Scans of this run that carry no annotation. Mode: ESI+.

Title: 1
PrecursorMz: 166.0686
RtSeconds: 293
mz: [95.0593, 96.0625, 107.0115, 109.0272, 112.0859, 122.0712, 136.0384, 137.0228, 138.0263, 138.0656, 138.1014, 152.0813]
height: [85, 5, 7, 13, 28, 3, 12, 100, 8, 10, 3, 6]

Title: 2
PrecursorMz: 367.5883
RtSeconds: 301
mz: [110.0707, 128.1068, 129.0532, 129.1008, 132.0651, 134.0248, 139.0861, 195.1500, 223.1415, 257.1970, 266.1993, 292.9979, 326.9884, 329.2383, 346.1505, 348.9987, 364.7451, 365.2458]
height: [51, 67, 49, 100, 49, 57, 63, 70, 47, 59, 50, 48, 55, 77, 54, 54, 95, 100]

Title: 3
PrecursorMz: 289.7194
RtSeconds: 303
mz: [95.0596, 100.1113, 109.0999, 112.0859, 114.0905, 115.0938, 128.1067, 129.1018, 142.0858, 143.0880, 156.1014, 185.1649, 199.1800, 213.1598, 227.1760, 239.1885, 241.2023, 258.2293]
height: [7, 47, 6, 20, 100, 7, 41, 12, 57, 8, 30, 8, 6, 12, 15, 11, 11, 29]

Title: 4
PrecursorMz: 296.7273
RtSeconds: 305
mz: [100.1109, 101.1141, 112.0862, 114.0909, 128.1064, 129.1095, 131.1285, 141.1131, 142.0858, 156.1017, 157.1055, 199.1801, 227.1843, 241.1921, 244.2131, 245.2155, 258.2291]
height: [100, 6, 3, 29, 59, 6, 4, 6, 18, 32, 3, 9, 10, 10, 44, 6, 6]

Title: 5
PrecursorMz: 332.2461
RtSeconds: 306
mz: [95.0592, 112.0861, 114.0905, 115.0937, 142.0857, 143.0891, 150.1290, 185.1647, 196.1330, 213.1597, 220.1675, 225.1710, 226.1740, 227.1754, 255.1704, 276.7091, 326.2440, 327.2469]
height: [8, 43, 96, 5, 100, 7, 6, 17, 16, 35, 14, 26, 5, 8, 9, 7, 46, 8]

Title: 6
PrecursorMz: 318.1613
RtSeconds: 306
mz: [100.0739, 100.1108, 110.0711, 114.0906, 115.0937, 120.0795, 128.1060, 131.1171, 137.0699, 142.0856, 150.1294, 162.9735, 182.1174, 185.1647, 196.1326, 202.1920, 213.1598, 214.1602]
height: [5, 11, 3, 100, 6, 4, 6, 3, 4, 31, 35, 4, 5, 29, 32, 13, 24, 3]

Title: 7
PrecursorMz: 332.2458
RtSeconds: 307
mz: [95.0591, 112.0860, 114.0905, 115.0939, 142.0857, 143.0889, 150.1292, 185.1649, 196.1336, 213.1597, 220.1677, 225.1708, 227.1757, 255.1705, 276.7099, 326.2440, 327.2473, 332.2490]
height: [7, 41, 80, 5, 100, 9, 5, 17, 15, 33, 16, 25, 9, 8, 7, 44, 9, 5]

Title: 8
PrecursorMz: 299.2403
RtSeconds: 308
mz: [100.1110, 101.1141, 112.0861, 114.0905, 128.1063, 129.1095, 141.1129, 142.0858, 156.1014, 157.1048, 185.1648, 199.1803, 227.1760, 239.1864, 241.1950, 244.2133, 258.2289, 259.2312]
height: [100, 7, 9, 15, 79, 6, 5, 10, 44, 4, 5, 5, 11, 5, 6, 12, 26, 4]

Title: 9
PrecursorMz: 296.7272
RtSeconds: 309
mz: [100.1112, 101.1140, 112.0861, 114.0908, 128.1066, 129.1096, 131.1290, 141.1127, 142.0858, 156.1017, 185.1650, 199.1812, 227.1760, 239.1870, 241.1959, 244.2131, 258.2292, 259.2323]
height: [100, 6, 9, 14, 82, 7, 4, 6, 8, 47, 5, 6, 14, 7, 7, 8, 32, 5]

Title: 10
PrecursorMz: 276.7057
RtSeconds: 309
mz: [95.0841, 97.1002, 104.0522, 109.1006, 110.0699, 128.1066, 129.1017, 165.1024, 191.0853, 192.0932, 202.0767, 203.0856, 204.0934, 205.1004, 220.0883, 220.1447, 235.1127, 257.1978]
height: [8, 5, 17, 4, 8, 7, 31, 47, 7, 35, 5, 12, 5, 13, 100, 9, 13, 8]

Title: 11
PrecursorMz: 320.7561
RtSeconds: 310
mz: [102.0667, 110.0702, 111.0709, 114.0903, 120.0802, 124.0801, 133.0855, 142.0860, 146.0937, 150.1296, 155.0811, 155.0986, 177.1120, 185.1654, 196.1323, 202.1911, 213.1606, 220.1679]
height: [66, 6, 8, 30, 9, 38, 100, 20, 8, 16, 7, 10, 18, 13, 12, 17, 17, 27]

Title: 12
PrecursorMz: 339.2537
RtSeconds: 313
mz: [95.0593, 100.1111, 112.0860, 114.0904, 115.0935, 128.1063, 142.0858, 143.0890, 150.1292, 156.1015, 185.1647, 210.1488, 213.1596, 225.1710, 227.1752, 241.1910, 269.1860, 326.2440]
height: [12, 46, 59, 97, 8, 52, 100, 7, 7, 47, 20, 20, 44, 36, 27, 7, 8, 33]

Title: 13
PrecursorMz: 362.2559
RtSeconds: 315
mz: [99.0433, 100.0512, 111.0432, 122.0645, 129.1013, 133.0855, 144.0767, 155.0693, 166.0905, 175.0953, 177.1128, 197.1095, 219.1229, 351.2014, 359.1830, 359.6840, 360.1765, 362.2578]
height: [20, 15, 18, 24, 15, 100, 42, 14, 33, 16, 20, 12, 17, 13, 49, 28, 21, 20]

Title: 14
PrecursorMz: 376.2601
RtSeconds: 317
mz: [104.0517, 112.0861, 114.0910, 129.1016, 142.0861, 185.1633, 213.1601, 225.1705, 227.1756, 283.7185, 326.2426, 339.2574, 339.7584, 340.2595, 341.7709, 342.2726, 357.2955, 372.2597]
height: [9, 13, 9, 13, 26, 8, 11, 11, 22, 12, 13, 100, 42, 26, 37, 9, 8, 8]

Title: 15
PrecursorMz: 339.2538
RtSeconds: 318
mz: [95.0594, 100.1110, 112.0861, 114.0906, 128.1064, 142.0858, 143.0892, 156.1016, 185.1649, 196.1332, 210.1489, 213.1598, 225.1710, 227.1758, 244.2132, 255.1705, 283.7178, 326.2441]
height: [7, 43, 39, 85, 24, 100, 8, 22, 19, 8, 8, 25, 25, 35, 10, 8, 7, 21]

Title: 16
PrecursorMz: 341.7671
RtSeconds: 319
mz: [95.0593, 100.1110, 112.0861, 114.0905, 128.1063, 142.0859, 143.0892, 156.1017, 185.1649, 196.1331, 210.1488, 213.1599, 225.1711, 227.1758, 244.2134, 255.1705, 326.2443, 340.2601]
height: [7, 44, 39, 90, 24, 100, 7, 21, 19, 8, 8, 24, 22, 33, 10, 8, 20, 33]

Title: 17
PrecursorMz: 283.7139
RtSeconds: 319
mz: [95.0842, 104.0517, 109.1004, 129.1016, 137.0223, 151.0855, 183.0761, 191.0858, 192.0932, 193.0973, 202.0788, 203.0858, 204.0919, 205.1007, 220.0880, 221.0920, 235.1115, 257.1965]
height: [6, 11, 4, 21, 4, 4, 16, 5, 36, 7, 5, 15, 6, 17, 100, 17, 14, 4]

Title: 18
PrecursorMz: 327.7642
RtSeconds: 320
mz: [100.1110, 101.1137, 114.0908, 120.0799, 128.1062, 142.0858, 156.1019, 157.1372, 185.1644, 196.1337, 199.1804, 202.1913, 210.1487, 213.1596, 227.1754, 283.7179, 284.2182, 326.2435]
height: [100, 8, 36, 17, 13, 33, 8, 22, 21, 14, 6, 43, 17, 20, 72, 20, 6, 21]

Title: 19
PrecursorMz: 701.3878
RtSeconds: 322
mz: [129.1019, 133.0856, 142.0849, 213.1616, 326.2437, 339.2577, 339.2893, 339.7602, 340.2612, 341.7623, 407.2334, 439.3251, 533.8990, 549.0268, 697.3593, 698.3633, 699.4841, 701.3923]
height: [4, 9, 12, 6, 9, 36, 5, 10, 7, 6, 5, 5, 5, 5, 12, 14, 9, 100]

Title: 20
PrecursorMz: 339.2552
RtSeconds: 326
mz: [95.0593, 100.1110, 112.0859, 114.0904, 128.1061, 142.0858, 143.0890, 156.1015, 185.1651, 196.1330, 210.1489, 213.1599, 220.1674, 225.1705, 227.1755, 239.1866, 277.1183, 326.2441]
height: [8, 47, 39, 92, 27, 100, 8, 23, 20, 9, 11, 28, 7, 12, 24, 12, 13, 32]

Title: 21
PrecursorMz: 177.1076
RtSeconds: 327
mz: [95.0493, 95.0591, 95.0852, 101.0027, 104.0568, 109.0758, 115.0540, 117.0696, 120.0821, 121.0080, 128.0619, 129.0683, 130.0624, 132.0826, 135.0912, 146.0657, 150.1082, 157.0447]
height: [14, 13, 19, 100, 24, 13, 26, 51, 29, 14, 31, 32, 22, 19, 36, 15, 15, 19]

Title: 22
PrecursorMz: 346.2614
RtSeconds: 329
mz: [100.1109, 112.0860, 114.0905, 128.1063, 142.0856, 156.1014, 185.1647, 199.1803, 210.1485, 213.1597, 225.1709, 227.1756, 234.1831, 241.1909, 244.2129, 290.7256, 326.2437, 340.2594]
height: [100, 57, 84, 77, 92, 76, 19, 17, 16, 22, 31, 35, 15, 12, 16, 10, 14, 41]

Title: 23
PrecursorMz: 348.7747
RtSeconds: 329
mz: [95.0592, 100.1109, 112.0860, 114.0904, 128.1063, 142.0857, 156.1015, 185.1647, 199.1804, 210.1487, 213.1597, 225.1707, 227.1758, 234.1832, 241.1911, 244.2131, 326.2437, 340.2595]
height: [10, 100, 53, 93, 76, 99, 71, 17, 17, 15, 22, 27, 35, 13, 11, 18, 13, 39]

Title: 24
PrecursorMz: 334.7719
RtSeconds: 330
mz: [100.1109, 101.1145, 114.0904, 120.0798, 128.1059, 142.0858, 156.1014, 157.1374, 164.1455, 185.1649, 199.1804, 202.1913, 210.1485, 213.1594, 227.1759, 234.1832, 290.7257, 326.2433]
height: [100, 7, 24, 6, 16, 21, 12, 7, 6, 7, 9, 21, 13, 7, 19, 23, 17, 10]

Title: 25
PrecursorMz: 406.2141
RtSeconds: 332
mz: [102.0668, 111.0428, 114.0907, 120.0799, 122.0647, 124.0797, 129.1008, 133.0849, 144.0746, 177.1124, 233.1636, 370.9297, 371.2655, 376.9356, 381.9418, 382.2752, 403.2106, 406.2177]
height: [11, 3, 4, 8, 5, 10, 9, 25, 6, 9, 5, 7, 7, 7, 12, 10, 6, 100]

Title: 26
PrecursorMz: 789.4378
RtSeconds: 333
mz: [129.1023, 133.0867, 177.1095, 214.1792, 294.1243, 344.1425, 388.2817, 389.2782, 410.2663, 533.4101, 556.3875, 564.8953, 571.9033, 572.4067, 591.8680, 785.4133, 787.3996, 789.4419]
height: [12, 5, 7, 7, 5, 5, 28, 7, 8, 6, 7, 22, 30, 15, 7, 16, 7, 100]

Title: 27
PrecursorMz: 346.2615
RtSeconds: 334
mz: [95.0591, 100.1109, 112.0860, 114.0904, 128.1063, 142.0857, 156.1015, 185.1647, 199.1801, 210.1487, 213.1597, 225.1709, 227.1754, 239.1864, 241.1912, 244.2131, 326.2437, 340.2593]
height: [8, 100, 45, 74, 51, 81, 51, 18, 12, 16, 18, 11, 38, 18, 9, 9, 12, 42]

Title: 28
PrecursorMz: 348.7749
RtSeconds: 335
mz: [95.0593, 100.1108, 112.0860, 114.0904, 128.1063, 142.0856, 156.1013, 185.1646, 199.1802, 210.1486, 213.1595, 225.1705, 227.1754, 239.1864, 241.1917, 244.2130, 326.2435, 340.2592]
height: [7, 100, 43, 76, 52, 79, 50, 18, 11, 17, 20, 8, 36, 18, 8, 9, 12, 41]

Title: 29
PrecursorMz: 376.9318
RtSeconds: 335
mz: [129.1016, 142.0852, 257.1971, 280.2055, 301.8711, 343.9233, 349.9331, 350.2667, 354.2713, 355.9369, 356.2708, 360.2738, 365.2589, 369.7722, 370.9318, 371.2644, 371.9313, 376.9352]
height: [10, 3, 4, 3, 3, 5, 6, 3, 4, 6, 3, 2, 4, 3, 21, 15, 3, 100]

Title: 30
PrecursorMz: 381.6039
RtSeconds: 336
mz: [100.1108, 112.0858, 114.0905, 129.1011, 142.0857, 156.1006, 171.1495, 227.1761, 239.1860, 312.2280, 326.2435, 340.2587, 346.2655, 346.7671, 354.2736, 360.2738, 375.9360, 376.2731]
height: [21, 20, 27, 34, 62, 21, 15, 27, 14, 29, 17, 29, 100, 38, 29, 19, 25, 34]

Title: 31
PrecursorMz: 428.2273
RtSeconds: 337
mz: [102.0664, 104.0518, 124.0801, 129.1014, 130.0845, 133.0853, 147.1130, 155.0993, 177.1120, 198.1852, 257.1977, 275.2079, 369.9510, 385.2927, 421.7977, 422.2962, 426.2169, 428.2306]
height: [27, 23, 24, 42, 7, 60, 11, 13, 24, 18, 14, 11, 12, 10, 19, 9, 7, 100]

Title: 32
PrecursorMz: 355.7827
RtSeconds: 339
mz: [100.1109, 112.0860, 114.0905, 128.1064, 142.0857, 156.1014, 185.1648, 199.1804, 210.1487, 224.1642, 225.1706, 227.1761, 241.1913, 244.2132, 269.1862, 340.2595, 354.2750, 355.7863]
height: [100, 21, 28, 65, 29, 60, 7, 13, 6, 6, 12, 19, 13, 19, 6, 14, 20, 9]

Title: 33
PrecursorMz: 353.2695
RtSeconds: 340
mz: [100.1109, 101.1141, 112.0860, 114.0905, 128.1062, 129.1094, 142.0856, 156.1014, 185.1645, 199.1805, 210.1488, 224.1641, 225.1707, 227.1761, 241.1910, 244.2132, 269.1860, 340.2596]
height: [100, 7, 23, 30, 68, 5, 30, 59, 7, 12, 6, 7, 12, 20, 13, 17, 6, 14]

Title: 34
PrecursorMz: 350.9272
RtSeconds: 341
mz: [100.1109, 112.0859, 114.0905, 128.1062, 142.0856, 156.1013, 185.1646, 199.1804, 213.1595, 224.1644, 225.1703, 227.1753, 234.1831, 239.1866, 241.1908, 244.2131, 297.7330, 340.2592]
height: [100, 42, 15, 41, 26, 73, 8, 17, 8, 12, 16, 26, 10, 18, 21, 8, 17, 34]

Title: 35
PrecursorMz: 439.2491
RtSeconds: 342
mz: [101.0695, 120.0798, 121.0835, 133.0852, 144.0765, 166.0865, 167.0901, 177.1120, 230.1288, 231.1126, 232.1164, 248.1391, 258.1235, 259.1093, 276.1355, 313.1553, 423.2031, 424.1990]
height: [6, 83, 8, 21, 9, 100, 11, 8, 35, 43, 6, 31, 16, 11, 17, 16, 51, 10]

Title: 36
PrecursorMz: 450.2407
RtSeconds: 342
mz: [102.0665, 111.0719, 124.0797, 129.1016, 131.0701, 133.0852, 146.0929, 155.0988, 168.1057, 177.1120, 199.1255, 221.1384, 246.1884, 364.9477, 419.8079, 442.8017, 448.7303, 450.2440]
height: [39, 4, 34, 5, 4, 100, 11, 31, 5, 35, 12, 13, 3, 3, 4, 4, 3, 32]

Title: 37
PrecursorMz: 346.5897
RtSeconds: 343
mz: [100.1107, 112.0856, 114.0909, 128.1061, 142.0857, 156.1014, 185.1648, 199.1801, 210.1489, 213.1595, 227.1752, 234.1836, 239.1868, 241.1917, 258.2273, 290.7253, 326.2438, 340.2591]
height: [100, 40, 47, 39, 86, 77, 26, 23, 12, 30, 50, 10, 29, 16, 12, 15, 26, 41]

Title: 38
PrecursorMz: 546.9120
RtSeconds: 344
mz: [107.0477, 129.1011, 131.1172, 133.0851, 148.0756, 150.0903, 156.1009, 160.0436, 261.1606, 266.0849, 269.1875, 283.1111, 328.2538, 332.9232, 355.7873, 396.1942, 445.2463, 546.9158]
height: [10, 17, 10, 19, 35, 17, 14, 37, 11, 75, 16, 77, 11, 9, 15, 26, 12, 100]

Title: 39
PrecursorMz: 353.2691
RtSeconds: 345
mz: [100.1109, 101.1142, 112.0860, 114.0905, 128.1063, 142.0856, 156.1014, 185.1647, 199.1804, 210.1485, 213.1597, 224.1646, 227.1756, 234.1834, 239.1865, 241.1913, 244.2132, 340.2593]
height: [100, 6, 31, 35, 58, 40, 60, 7, 15, 7, 7, 8, 20, 9, 17, 11, 8, 21]

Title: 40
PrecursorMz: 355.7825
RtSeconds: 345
mz: [100.1109, 112.0860, 114.0905, 128.1062, 142.0857, 156.1014, 199.1803, 210.1488, 224.1642, 227.1758, 234.1832, 239.1864, 241.1916, 244.2131, 258.2284, 340.2594, 354.2748, 355.7860]
height: [100, 28, 40, 61, 41, 60, 15, 9, 8, 21, 8, 16, 11, 9, 8, 20, 22, 8]

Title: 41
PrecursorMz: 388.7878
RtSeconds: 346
mz: [112.0860, 114.0904, 142.0857, 143.0890, 185.1647, 196.1331, 213.1597, 220.1677, 225.1708, 227.1755, 255.1703, 276.7097, 277.2112, 326.2436, 327.2470, 333.2518, 333.7536, 340.2599]
height: [35, 53, 100, 9, 17, 20, 25, 34, 26, 17, 17, 38, 13, 68, 12, 26, 10, 19]

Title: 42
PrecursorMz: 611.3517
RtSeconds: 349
mz: [133.0855, 155.0701, 177.1115, 221.1378, 243.1212, 283.1750, 287.1483, 370.2717, 376.2761, 376.9425, 377.2767, 390.2801, 419.2273, 556.9008, 563.9095, 564.4122, 564.9106, 611.3544]
height: [100, 10, 29, 10, 12, 10, 11, 11, 85, 20, 13, 12, 10, 10, 36, 33, 10, 13]

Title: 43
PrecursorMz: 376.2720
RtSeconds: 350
mz: [104.0518, 129.1016, 185.1645, 213.1595, 220.1671, 226.2162, 257.1975, 276.7094, 300.8783, 301.2122, 326.2436, 333.2521, 364.9307, 370.2723, 370.9386, 371.2711, 372.2720, 376.2758]
height: [8, 11, 5, 4, 2, 4, 4, 3, 4, 2, 2, 3, 2, 22, 7, 3, 7, 100]

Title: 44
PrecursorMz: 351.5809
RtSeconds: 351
mz: [100.1109, 112.0862, 114.0905, 128.1061, 142.0857, 156.1015, 185.1648, 199.1802, 210.1488, 213.1599, 227.1755, 234.1834, 239.1863, 241.1916, 258.2284, 297.7333, 326.2442, 340.2598]
height: [100, 28, 22, 34, 41, 57, 14, 20, 9, 13, 28, 12, 21, 13, 14, 15, 7, 39]

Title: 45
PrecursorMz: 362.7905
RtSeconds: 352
mz: [100.1109, 101.1141, 112.0860, 114.0906, 128.1062, 129.1089, 142.0857, 156.1014, 157.1050, 199.1803, 224.1641, 227.1768, 239.1865, 241.1913, 244.2129, 269.1861, 354.2750, 362.7938]
height: [100, 6, 12, 10, 50, 4, 10, 47, 4, 12, 5, 8, 6, 13, 14, 4, 16, 7]

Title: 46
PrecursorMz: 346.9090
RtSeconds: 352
mz: [100.1109, 101.1144, 114.0903, 128.1065, 129.1018, 134.0266, 142.0854, 156.1014, 164.1452, 213.1600, 216.2073, 224.1651, 227.1751, 241.1913, 304.7419, 326.2437, 330.2586, 346.9128]
height: [100, 8, 11, 9, 12, 21, 12, 13, 8, 7, 22, 13, 11, 31, 29, 17, 9, 7]

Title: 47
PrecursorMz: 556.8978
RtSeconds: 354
mz: [104.0512, 129.1017, 133.0861, 226.2164, 257.1977, 312.2896, 370.2900, 378.2827, 385.2923, 385.7943, 445.8270, 545.9243, 546.4249, 547.8951, 548.3923, 553.9229, 554.9317, 556.9016]
height: [2, 21, 4, 5, 8, 4, 5, 3, 10, 2, 3, 4, 4, 3, 3, 4, 100, 74]

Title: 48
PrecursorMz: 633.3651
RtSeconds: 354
mz: [111.0434, 129.1011, 131.0695, 133.0853, 134.0892, 177.1130, 221.1397, 239.1480, 364.2908, 370.2896, 370.9621, 371.2276, 374.2889, 385.2954, 412.3007, 554.9296, 555.4336, 560.9302]
height: [7, 14, 7, 100, 9, 31, 9, 11, 7, 42, 8, 8, 11, 7, 14, 43, 25, 7]

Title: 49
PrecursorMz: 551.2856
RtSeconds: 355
mz: [101.1064, 129.1015, 130.1046, 133.0855, 185.1287, 213.1600, 222.1603, 257.1608, 257.1972, 266.0855, 312.2891, 385.2925, 385.7955, 388.2545, 513.3870, 545.9254, 546.4213, 547.9245]
height: [8, 100, 7, 7, 8, 7, 6, 7, 39, 6, 13, 30, 7, 6, 11, 6, 7, 6]

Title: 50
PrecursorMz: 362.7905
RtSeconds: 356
mz: [100.1109, 101.1143, 112.0860, 114.0905, 128.1063, 142.0857, 156.1015, 157.1050, 199.1803, 224.1643, 227.1754, 239.1865, 241.1918, 244.2133, 258.2287, 340.2596, 354.2749, 362.7939]
height: [100, 7, 13, 10, 52, 10, 51, 4, 10, 7, 12, 8, 11, 5, 10, 6, 17, 9]

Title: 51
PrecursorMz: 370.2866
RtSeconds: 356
mz: [97.1000, 111.1160, 118.0681, 129.1015, 130.1049, 257.1971, 289.2164, 294.2787, 294.8924, 295.2267, 312.2896, 358.9451, 359.2784, 364.2867, 364.9530, 365.2866, 368.2680, 370.2900]
height: [2, 1, 1, 13, 1, 5, 2, 1, 6, 3, 2, 3, 1, 25, 6, 2, 1, 100]

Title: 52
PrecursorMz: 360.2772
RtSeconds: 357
mz: [100.1109, 101.1141, 112.0859, 114.0904, 128.1062, 141.1129, 142.0857, 156.1014, 157.1050, 185.1650, 199.1803, 224.1645, 227.1754, 239.1861, 241.1919, 258.2287, 340.2594, 354.2749]
height: [100, 6, 12, 13, 55, 4, 12, 52, 5, 5, 11, 7, 13, 8, 11, 14, 8, 17]

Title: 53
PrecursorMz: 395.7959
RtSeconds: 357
mz: [100.1109, 112.0860, 114.0904, 128.1065, 142.0857, 156.1015, 185.1647, 210.1486, 213.1594, 225.1708, 227.1754, 255.1703, 283.7175, 326.2437, 327.2469, 340.2597, 357.2970, 370.2898]
height: [33, 21, 67, 12, 100, 20, 28, 9, 36, 15, 22, 16, 19, 67, 11, 35, 12, 13]

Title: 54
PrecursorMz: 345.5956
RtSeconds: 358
mz: [100.1108, 101.1132, 104.0525, 114.0902, 128.1060, 129.1013, 142.0857, 156.1012, 164.1461, 199.1805, 216.2072, 224.1647, 227.1755, 241.1913, 257.1984, 294.8929, 304.7403, 305.2428]
height: [100, 6, 7, 5, 8, 16, 10, 17, 6, 6, 29, 11, 9, 40, 6, 8, 30, 11]

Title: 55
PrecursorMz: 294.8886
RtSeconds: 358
mz: [95.0844, 101.1061, 104.0518, 109.1002, 129.1016, 130.0855, 130.1040, 131.0848, 147.1129, 183.0764, 243.1817, 257.1968, 258.1819, 266.2024, 275.2083, 286.8776, 287.2113, 292.8830]
height: [19, 9, 41, 10, 100, 15, 7, 11, 16, 14, 8, 23, 6, 13, 23, 8, 6, 8]

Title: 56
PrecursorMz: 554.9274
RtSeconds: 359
mz: [129.1016, 133.0848, 148.0755, 150.0911, 160.0432, 166.0890, 257.1966, 266.0845, 283.1109, 284.1136, 312.2892, 370.2907, 385.2920, 396.1947, 545.9263, 551.2899, 552.2922, 554.9310]
height: [8, 4, 3, 2, 3, 2, 3, 8, 8, 2, 3, 4, 6, 3, 2, 16, 7, 100]

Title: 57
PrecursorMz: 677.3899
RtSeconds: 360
mz: [111.0438, 131.0707, 133.0857, 175.0966, 177.1120, 221.1382, 239.1491, 283.1754, 326.2417, 365.9535, 375.2011, 443.8121, 444.3163, 547.9239, 548.4252, 548.9268, 554.9318, 555.4345]
height: [6, 10, 100, 11, 45, 13, 6, 11, 7, 8, 8, 31, 10, 35, 18, 10, 10, 9]

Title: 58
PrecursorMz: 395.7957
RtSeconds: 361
mz: [100.1110, 112.0860, 114.0905, 142.0857, 185.1646, 196.1330, 213.1597, 220.1675, 225.1709, 227.1753, 239.1865, 255.1702, 276.7097, 283.7177, 326.2437, 327.2468, 340.2594, 340.7613]
height: [20, 37, 50, 100, 15, 14, 23, 24, 11, 34, 17, 14, 27, 16, 59, 11, 58, 11]

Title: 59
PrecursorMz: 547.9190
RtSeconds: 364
mz: [115.0859, 129.1014, 133.0860, 177.1115, 243.1823, 257.1963, 298.2120, 312.2906, 378.2845, 378.7863, 385.2916, 538.9175, 539.4142, 539.9128, 545.2883, 545.6209, 545.9554, 547.9231]
height: [2, 8, 5, 2, 2, 3, 2, 2, 3, 2, 2, 3, 4, 2, 6, 3, 2, 100]

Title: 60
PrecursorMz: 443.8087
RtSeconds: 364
mz: [100.1112, 104.0517, 129.1021, 142.0862, 156.1023, 173.1277, 201.1230, 245.1864, 257.1980, 275.2075, 333.9280, 340.2585, 365.9525, 388.3429, 388.8442, 403.3050, 434.8093, 443.8122]
height: [45, 21, 65, 22, 25, 19, 22, 35, 26, 22, 23, 22, 23, 19, 23, 21, 21, 100]

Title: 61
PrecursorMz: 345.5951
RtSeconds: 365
mz: [100.1106, 104.0514, 109.1003, 120.0802, 128.1061, 129.1014, 134.0261, 142.0848, 156.1019, 216.2073, 235.1080, 241.1915, 302.2134, 304.7411, 326.2321, 332.2371, 340.2611, 341.2650]
height: [83, 32, 34, 42, 31, 100, 28, 22, 19, 28, 21, 28, 56, 20, 27, 20, 20, 20]

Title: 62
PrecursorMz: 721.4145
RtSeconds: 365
mz: [113.0583, 131.0699, 133.0858, 134.0891, 177.1123, 221.1391, 265.1641, 283.1744, 287.1503, 327.2022, 331.1719, 335.7477, 336.2488, 340.2597, 371.2256, 375.1997, 547.9244, 548.4293]
height: [11, 9, 100, 8, 41, 12, 9, 8, 8, 7, 6, 30, 9, 8, 6, 6, 8, 7]

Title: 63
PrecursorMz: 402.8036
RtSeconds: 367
mz: [100.1109, 112.0860, 114.0905, 128.1064, 142.0857, 156.1014, 185.1647, 210.1487, 213.1598, 225.1709, 227.1755, 269.1862, 290.7253, 291.2270, 326.2437, 340.2594, 347.2674, 347.7685]
height: [100, 31, 36, 35, 56, 58, 23, 13, 29, 25, 26, 11, 31, 11, 43, 40, 27, 11]

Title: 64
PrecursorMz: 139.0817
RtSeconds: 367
mz: [95.0665, 95.9908, 96.0442, 96.0758, 97.0444, 98.0596, 99.0661, 107.9982, 108.0359, 110.0591, 111.0611, 111.0915, 112.0752, 114.0561, 121.0760, 122.0585, 122.0804, 123.0904]
height: [3, 4, 46, 3, 5, 3, 7, 3, 3, 100, 7, 25, 10, 3, 7, 13, 3, 3]

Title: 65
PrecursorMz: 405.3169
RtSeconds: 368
mz: [100.1109, 112.0859, 114.0904, 128.1063, 142.0856, 156.1014, 185.1646, 210.1486, 213.1595, 225.1707, 227.1755, 269.1860, 290.7254, 291.2274, 326.2438, 340.2595, 347.2675, 354.2752]
height: [100, 30, 41, 36, 68, 58, 24, 13, 31, 21, 25, 12, 29, 9, 47, 42, 24, 12]

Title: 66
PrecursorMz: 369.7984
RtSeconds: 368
mz: [100.1109, 101.1141, 112.0862, 114.0907, 128.1063, 129.1085, 141.1129, 156.1014, 157.1047, 199.1805, 224.1640, 227.1753, 241.1926, 258.2285, 283.2017, 354.2751, 368.2906, 369.8021]
height: [100, 6, 4, 3, 54, 5, 4, 52, 4, 13, 5, 8, 10, 19, 5, 14, 8, 11]

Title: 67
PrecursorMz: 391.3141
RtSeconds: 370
mz: [100.1110, 114.0903, 120.0799, 142.0858, 156.1014, 202.1912, 210.1486, 227.1753, 233.1648, 234.1829, 283.7170, 290.7252, 291.2271, 326.2440, 340.2594, 347.2672, 347.7683, 354.2743]
height: [100, 21, 41, 28, 22, 39, 21, 52, 41, 35, 18, 85, 27, 26, 44, 60, 26, 26]

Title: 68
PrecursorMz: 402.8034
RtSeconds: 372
mz: [100.1110, 112.0859, 114.0905, 128.1062, 142.0857, 156.1015, 185.1649, 213.1596, 220.1674, 227.1753, 239.1864, 283.7175, 290.7256, 326.2435, 340.2593, 347.2672, 347.7689, 354.2750]
height: [100, 44, 53, 32, 95, 54, 24, 29, 15, 42, 23, 33, 15, 54, 49, 39, 15, 29]

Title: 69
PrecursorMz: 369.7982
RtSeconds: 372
mz: [100.1109, 101.1140, 114.0906, 128.1062, 141.1131, 142.0854, 156.1014, 157.1052, 199.1804, 224.1655, 227.1756, 241.1939, 256.7184, 258.2285, 283.2014, 354.2751, 368.2912, 369.8023]
height: [100, 6, 4, 36, 3, 4, 33, 3, 10, 3, 8, 6, 3, 13, 3, 11, 4, 11]

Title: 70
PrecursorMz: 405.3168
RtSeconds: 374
mz: [100.1109, 112.0860, 114.0904, 128.1064, 142.0857, 156.1015, 185.1647, 199.1805, 213.1595, 227.1755, 239.1864, 283.7175, 326.2439, 340.2592, 347.2673, 354.2751, 357.2976, 405.3203]
height: [76, 27, 64, 30, 100, 48, 28, 14, 30, 33, 13, 19, 53, 49, 20, 23, 16, 13]

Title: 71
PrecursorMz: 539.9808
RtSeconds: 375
mz: [113.0590, 131.0700, 133.0853, 134.0893, 175.0965, 177.1115, 195.1231, 221.1375, 239.1483, 283.1760, 327.2012, 371.2275, 402.8078, 415.2539, 427.8257, 428.3267, 428.8295, 539.9846]
height: [5, 5, 100, 5, 6, 34, 8, 8, 6, 8, 6, 6, 6, 6, 32, 16, 5, 9]

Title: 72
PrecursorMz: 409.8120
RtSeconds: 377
mz: [100.1109, 101.1141, 112.0860, 114.0903, 128.1062, 142.0857, 156.1014, 185.1647, 210.1487, 213.1596, 225.1707, 227.1756, 234.1833, 269.1858, 297.7334, 340.2593, 341.2629, 354.2754]
height: [100, 6, 16, 15, 27, 25, 42, 10, 7, 11, 12, 12, 10, 9, 15, 38, 7, 28]

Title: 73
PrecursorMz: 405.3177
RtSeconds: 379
mz: [100.1109, 112.0860, 114.0904, 128.1062, 142.0856, 156.1014, 185.1647, 199.1802, 210.1487, 213.1597, 227.1753, 239.1865, 269.1859, 283.7178, 326.2438, 340.2594, 347.2673, 354.2751]
height: [94, 42, 56, 26, 100, 45, 17, 15, 20, 22, 55, 23, 15, 28, 41, 60, 20, 45]

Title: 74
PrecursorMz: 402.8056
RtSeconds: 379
mz: [100.1107, 112.0860, 114.0904, 142.0857, 156.1015, 185.1647, 199.1805, 210.1488, 213.1597, 227.1753, 239.1864, 283.7174, 284.2192, 326.2436, 340.2594, 347.2675, 347.7686, 354.2746]
height: [32, 32, 54, 100, 18, 15, 13, 12, 18, 54, 22, 34, 14, 37, 51, 23, 11, 12]

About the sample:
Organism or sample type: Photorhabdus or Xenorhabdus
Acquired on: impact
Preparation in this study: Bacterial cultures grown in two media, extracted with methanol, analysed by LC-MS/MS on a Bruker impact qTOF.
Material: bacterial culture extract
Extract: methanol
Method: Bruker impact qTOF LC-MS/MS
Project: PhotoXeno Thai screen
Accession: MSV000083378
